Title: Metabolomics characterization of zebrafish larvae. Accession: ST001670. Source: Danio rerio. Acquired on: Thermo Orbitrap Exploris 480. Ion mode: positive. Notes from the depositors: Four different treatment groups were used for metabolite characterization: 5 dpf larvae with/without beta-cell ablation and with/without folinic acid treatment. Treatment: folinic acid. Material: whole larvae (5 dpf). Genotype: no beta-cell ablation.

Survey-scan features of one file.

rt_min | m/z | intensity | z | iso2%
6.19 | 534.312 | 2.0e5 | 1 | -
6.19 | 541.265 | 1.4e5 | - | -
6.19 | 326.378 | 1.4e5 | - | -
6.19 | 88.022 | 1.3e5 | - | -
6.19 | 539.249 | 1.1e5 | - | -
6.19 | 215.062 | 1.1e5 | - | -
6.19 | 170.075 | 9.6e4 | - | -
6.19 | 451.215 | 7.6e4 | - | -
6.19 | 578.339 | 7.5e4 | - | -
6.20 | 244.201 | 5.5e5 | - | -
6.20 | 184.097 | 4.7e5 | - | -
6.20 | 228.138 | 3.7e5 | - | -
6.20 | 212.135 | 3.1e5 | - | -
6.20 | 447.151 | 2.4e5 | 1 | -
6.20 | 341.181 | 2.0e5 | - | -
6.20 | 194.124 | 1.5e5 | - | -
6.20 | 335.111 | 1.4e5 | - | -
6.20 | 221.115 | 1.4e5 | - | -
6.20 | 232.149 | 1.3e5 | - | -
6.20 | 127.032 | 1.1e5 | - | -
6.20 | 407.189 | 9.3e4 | - | -
6.20 | 366.133 | 9.1e4 | - | -
6.20 | 164.038 | 9.1e4 | - | -
6.20 | 291.084 | 7.7e4 | - | -
6.20 | 211.131 | 7.7e4 | - | -
6.20 | 225.049 | 6.9e4 | - | -
6.20 | 430.265 | 6.7e4 | - | -
6.21 | 377.146 | 5.5e5 | - | -
6.21 | 226.128 | 4.1e5 | - | -
6.21 | 289.158 | 3.1e5 | 1 | -
6.21 | 260.186 | 2.8e5 | 1 | -
6.21 | 328.197 | 2.6e5 | - | -
6.21 | 262.111 | 2.2e5 | - | -
6.21 | 302.305 | 2.1e5 | - | -
6.21 | 646.416 | 2.0e5 | 1 | -
6.21 | 298.097 | 2.0e5 | - | -
6.21 | 360.363 | 2.0e5 | 1 | -
6.21 | 284.170 | 2.0e5 | - | -
6.21 | 342.212 | 1.9e5 | - | -
6.21 | 364.099 | 1.7e5 | - | -
